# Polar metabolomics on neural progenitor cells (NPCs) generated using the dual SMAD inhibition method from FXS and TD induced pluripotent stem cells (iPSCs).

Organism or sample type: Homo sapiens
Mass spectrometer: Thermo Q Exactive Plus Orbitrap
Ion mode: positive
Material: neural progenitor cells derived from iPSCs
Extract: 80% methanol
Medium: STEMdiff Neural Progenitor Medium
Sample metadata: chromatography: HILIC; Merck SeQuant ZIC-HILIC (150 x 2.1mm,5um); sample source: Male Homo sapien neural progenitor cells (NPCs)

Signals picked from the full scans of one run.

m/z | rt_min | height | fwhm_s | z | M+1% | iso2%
383.217 | 2.98 | 8.8e4 | 80 | - | - | -
531.408 | 2.98 | 8.2e4 | 109 | - | - | -
177.077 | 2.98 | 5.8e4 | 50 | - | - | -
212.237 | 2.98 | 5.3e4 | 17 | - | - | -
200.201 | 2.98 | 5.3e4 | 29 | - | - | -
174.112 | 2.98 | 4.7e4 | 17 | - | - | -
150.058 | 3.01 | 2.6e5 | 26 | - | - | -
91.055 | 3.01 | 2.6e5 | 70 | - | - | -
231.120 | 3.01 | 2.0e5 | 34 | - | - | -
89.071 | 3.01 | 1.6e5 | 143 | - | - | -
174.022 | 3.01 | 1.6e5 | 16 | - | - | -
146.063 | 3.01 | 1.3e5 | 26 | - | - | -
544.457 | 3.01 | 1.1e5 | 99 | - | - | -
346.310 | 3.01 | 1.0e5 | 27 | - | - | -
133.032 | 3.01 | 9.5e4 | 30 | - | - | -
116.053 | 3.01 | 9.2e4 | 168 | - | - | -
483.969 | 3.01 | 9.1e4 | 17 | - | - | -
232.075 | 3.01 | 8.7e4 | 87 | - | - | -
533.443 | 3.01 | 7.6e4 | 116 | - | - | -
167.118 | 3.01 | 6.3e4 | 20 | - | - | -
127.050 | 3.01 | 6.2e4 | 23 | - | - | -
99.067 | 3.01 | 5.9e4 | 77 | - | - | -
157.133 | 3.01 | 5.9e4 | 30 | - | - | -
153.091 | 3.01 | 5.6e4 | 11 | - | - | -
572.355 | 3.01 | 5.4e4 | 11 | - | - | -
171.138 | 3.01 | 5.1e4 | 20 | - | - | -
181.097 | 3.01 | 4.9e4 | 10 | - | - | -
150.077 | 3.03 | 5.5e4 | 13 | - | - | -
318.279 | 3.05 | 1.5e5 | 26 | - | - | -
305.157 | 3.05 | 1.1e5 | 39 | - | - | -
284.331 | 3.05 | 9.2e4 | 59 | - | - | -
133.097 | 3.05 | 5.7e4 | 49 | - | - | -
123.081 | 3.05 | 4.8e4 | 11 | - | - | -
210.196 | 3.08 | 1.2e5 | 83 | - | - | -
150.027 | 3.08 | 5.7e4 | 14 | - | - | -
202.180 | 3.10 | 4.6e5 | 56 | 1 | 13 | -
160.116 | 3.10 | 7.7e4 | 101 | - | - | -
105.074 | 3.10 | 5.2e4 | 64 | - | - | -
93.041 | 3.10 | 5.1e4 | 62 | - | - | -
278.211 | 3.13 | 7.6e4 | 173 | - | - | -
177.113 | 3.13 | 6.6e4 | 34 | - | - | -
79.022 | 3.15 | 3.7e5 | 17 | - | - | -
80.050 | 3.15 | 1.0e5 | 29 | - | - | -
123.060 | 3.15 | 9.9e4 | 16 | - | - | -
126.091 | 3.15 | 6.3e4 | 69 | - | - | -
74.080 | 3.15 | 6.0e4 | 9 | - | - | -
165.102 | 3.15 | 5.2e4 | 10 | - | - | -
107.071 | 3.15 | 5.1e4 | 13 | - | - | -
168.113 | 3.15 | 5.0e4 | 64 | - | - | -
488.394 | 3.17 | 1.1e5 | 121 | - | - | -
409.183 | 3.17 | 9.7e4 | 154 | - | - | -
352.248 | 3.17 | 6.1e4 | 66 | - | - | -
199.169 | 3.17 | 4.8e4 | 19 | - | - | -
330.315 | 3.20 | 2.4e5 | 20 | - | - | -
124.052 | 3.20 | 1.2e5 | 14 | - | - | -
133.076 | 3.20 | 5.9e4 | 27 | - | - | -
176.164 | 3.22 | 1.9e5 | 17 | - | - | -
348.326 | 3.22 | 1.5e5 | 27 | - | - | -
97.040 | 3.22 | 1.3e5 | 102 | - | - | -
198.112 | 3.22 | 5.9e4 | 11 | - | - | -
73.085 | 3.22 | 5.2e4 | 16 | - | - | -
261.120 | 3.24 | 1.0e5 | 70 | - | - | -
105.045 | 3.24 | 8.0e4 | 111 | - | - | -
175.090 | 3.24 | 6.3e4 | 73 | - | - | -
327.078 | 3.24 | 4.4e4 | 11 | - | - | -
167.093 | 3.27 | 4.8e5 | 17 | - | - | -
120.066 | 3.27 | 8.5e4 | 67 | - | - | -
158.117 | 3.27 | 6.1e4 | 14 | - | - | -
226.180 | 3.27 | 5.7e4 | 59 | - | - | -
122.060 | 3.27 | 5.1e4 | 33 | - | - | -
98.060 | 3.32 | 1.4e5 | 51 | - | - | -
131.016 | 3.32 | 6.6e4 | 17 | - | - | -
264.196 | 3.32 | 5.8e4 | 17 | - | - | -
408.272 | 3.32 | 5.3e4 | 7 | - | - | -
187.144 | 3.32 | 4.9e4 | 34 | - | - | -
164.115 | 3.32 | 4.2e4 | 9 | - | - | -
179.126 | 3.34 | 2.4e5 | 61 | - | - | -
170.117 | 3.34 | 1.9e5 | 32 | - | - | -
85.011 | 3.34 | 8.9e4 | 16 | - | - | -
206.048 | 3.34 | 7.0e4 | 30 | - | - | -
178.097 | 3.34 | 6.1e4 | 32 | - | - | -
97.992 | 3.34 | 4.4e4 | 27 | - | - | -
176.038 | 3.36 | 4.5e5 | 23 | - | - | -
269.099 | 3.36 | 2.6e5 | 188 | - | - | -
188.128 | 3.36 | 8.4e4 | 46 | - | - | -
199.037 | 3.36 | 7.6e4 | 17 | - | - | -
124.112 | 3.36 | 5.9e4 | 26 | - | - | -
250.093 | 3.39 | 3.0e5 | 14 | - | - | -
221.095 | 3.39 | 5.5e4 | 20 | - | - | -
170.092 | 3.41 | 1.9e5 | 24 | - | - | -
135.067 | 3.41 | 8.2e4 | 63 | - | - | -
377.229 | 3.41 | 6.8e4 | 13 | - | - | -
76.076 | 3.41 | 6.2e4 | 11 | - | - | -
203.139 | 3.41 | 6.1e4 | 16 | - | - | -
188.176 | 3.41 | 5.7e4 | 17 | - | - | -
161.092 | 3.41 | 5.4e4 | 24 | - | - | -
102.038 | 3.41 | 4.6e4 | 13 | - | - | -
147.055 | 3.41 | 4.3e4 | 34 | - | - | -
74.080 | 3.44 | 8.1e4 | 11 | - | - | -
584.356 | 3.44 | 6.2e4 | 17 | - | - | -
103.087 | 3.44 | 5.0e4 | 30 | - | - | -
113.091 | 3.44 | 5.0e4 | 10 | - | - | -
277.180 | 3.44 | 4.9e4 | 14 | - | - | -
168.123 | 3.44 | 4.7e4 | 11 | - | - | -
181.097 | 3.44 | 4.7e4 | 14 | - | - | -
137.065 | 3.44 | 4.7e4 | 10 | - | - | -
168.102 | 3.44 | 4.5e4 | 20 | - | - | -
167.118 | 3.46 | 5.9e4 | 10 | - | - | -
512.985 | 3.46 | 5.6e4 | 10 | - | - | -
136.076 | 3.46 | 5.5e4 | 20 | - | - | -
236.149 | 3.46 | 4.7e4 | 9 | - | - | -
112.112 | 3.46 | 4.7e4 | 17 | - | - | -
186.112 | 3.46 | 4.6e4 | 9 | - | - | -
150.091 | 3.46 | 4.2e4 | 10 | - | - | -
269.211 | 3.48 | 5.8e4 | 29 | - | - | -
165.113 | 3.48 | 5.6e4 | 30 | - | - | -
129.055 | 3.48 | 5.6e4 | 44 | - | - | -
606.871 | 3.48 | 4.3e4 | 17 | - | - | -
169.097 | 3.51 | 2.0e5 | 22 | - | - | -
187.097 | 3.51 | 5.3e4 | 11 | - | - | -
378.321 | 3.51 | 4.8e4 | 14 | - | - | -
186.008 | 3.51 | 4.6e4 | 20 | - | - | -
182.092 | 3.51 | 4.6e4 | 7 | - | - | -
78.956 | 3.51 | 3.9e4 | 10 | - | - | -
157.170 | 3.53 | 5.0e5 | 33 | 1 | 13 | -
87.100 | 3.53 | 3.2e5 | 13 | - | - | -
87.092 | 3.53 | 2.6e5 | 104 | - | - | -
242.284 | 3.53 | 1.9e5 | 73 | - | - | -
302.284 | 3.53 | 1.1e5 | 32 | - | - | -
71.074 | 3.53 | 1.1e5 | 7 | - | - | -
252.109 | 3.53 | 9.5e4 | 19 | - | - | -
136.112 | 3.53 | 8.9e4 | 154 | - | - | -
139.098 | 3.53 | 8.1e4 | 83 | - | - | -
150.077 | 3.53 | 6.7e4 | 14 | - | - | -
344.228 | 3.53 | 6.5e4 | 9 | - | - | -
197.128 | 3.53 | 5.6e4 | 27 | - | - | -
165.091 | 3.53 | 4.8e4 | 22 | - | - | -
130.123 | 3.53 | 4.2e4 | 9 | - | - | -
731.606 | 3.53 | 4.2e4 | 11 | - | - | -
200.128 | 3.53 | 4.1e4 | 10 | - | - | -
194.118 | 3.56 | 3.0e5 | 212 | - | - | -
284.295 | 3.56 | 8.8e4 | 153 | - | - | -
210.079 | 3.56 | 5.4e4 | 16 | - | - | -
153.066 | 3.58 | 2.1e5 | 19 | - | - | -
116.062 | 3.58 | 5.4e4 | 33 | - | - | -
327.078 | 3.58 | 5.2e4 | 30 | - | - | -
106.087 | 3.60 | 9.2e4 | 23 | - | - | -
532.439 | 3.63 | 2.0e5 | 184 | - | - | -
398.232 | 3.63 | 2.0e5 | 188 | 1 | 32 | -
380.241 | 3.63 | 1.9e5 | 59 | - | - | -
244.154 | 3.63 | 1.0e5 | 26 | - | - | -
285.094 | 3.63 | 7.3e4 | 83 | - | - | -
81.070 | 3.63 | 5.5e4 | 7 | - | - | -
100.022 | 3.65 | 2.1e5 | 19 | - | - | -
195.088 | 3.65 | 1.9e5 | 181 | - | - | -
391.284 | 3.65 | 1.7e5 | 181 | 1 | 28 | -
121.040 | 3.65 | 1.5e5 | 20 | - | - | -
139.050 | 3.65 | 1.4e5 | 24 | - | - | -
147.076 | 3.65 | 6.1e4 | 20 | - | - | -
192.102 | 3.65 | 5.9e4 | 54 | - | - | -
117.074 | 3.65 | 4.4e4 | 16 | - | - | -
162.076 | 3.65 | 3.7e4 | 13 | - | - | -
494.566 | 3.67 | 5.1e4 | 13 | - | - | -
134.060 | 3.70 | 3.7e5 | 16 | - | - | -
274.055 | 3.70 | 2.4e5 | 16 | - | - | -
134.081 | 3.70 | 1.7e5 | 16 | - | - | -
109.032 | 3.70 | 1.1e5 | 13 | - | - | -
153.102 | 3.70 | 7.0e4 | 57 | - | - | -
213.138 | 3.70 | 6.2e4 | 21 | - | - | -
148.112 | 3.70 | 5.4e4 | 11 | - | - | -
523.601 | 3.70 | 4.2e4 | 10 | - | - | -
196.078 | 3.72 | 4.1e5 | 14 | - | - | -
272.078 | 3.72 | 1.7e5 | 20 | - | - | -
234.185 | 3.72 | 1.2e5 | 163 | - | - | -
193.095 | 3.72 | 1.2e5 | 74 | - | - | -
226.118 | 3.72 | 1.1e5 | 26 | - | - | -
171.078 | 3.72 | 1.1e5 | 14 | - | - | -
195.081 | 3.72 | 1.1e5 | 13 | - | - | -
339.264 | 3.72 | 8.2e4 | 79 | - | - | -
137.046 | 3.72 | 7.0e4 | 17 | - | - | -
88.048 | 3.72 | 6.9e4 | 80 | - | - | -
273.058 | 3.72 | 6.8e4 | 10 | - | - | -
76.076 | 3.72 | 5.1e4 | 26 | - | - | -
115.095 | 3.72 | 4.8e4 | 19 | - | - | -
124.076 | 3.75 | 1.4e5 | 20 | - | - | -
193.134 | 3.75 | 1.1e5 | 176 | - | - | -
159.157 | 3.75 | 9.5e4 | 176 | - | - | -
273.070 | 3.75 | 7.1e4 | 17 | - | - | -
560.471 | 3.75 | 6.8e4 | 66 | - | - | -
94.046 | 3.75 | 5.7e4 | 21 | - | - | -
177.106 | 3.75 | 5.7e4 | 7 | - | - | -
251.089 | 3.75 | 5.7e4 | 50 | - | - | -
122.097 | 3.75 | 3.5e4 | 10 | - | - | -
219.080 | 3.77 | 7.5e4 | 17 | - | - | -
122.060 | 3.77 | 5.8e4 | 20 | - | - | -
127.050 | 3.77 | 5.5e4 | 46 | - | - | -
172.146 | 3.77 | 5.1e4 | 49 | - | - | -
138.091 | 3.77 | 4.7e4 | 19 | - | - | -
304.899 | 3.77 | 4.4e4 | 13 | - | - | -
522.597 | 3.79 | 1.0e5 | 100 | - | - | -
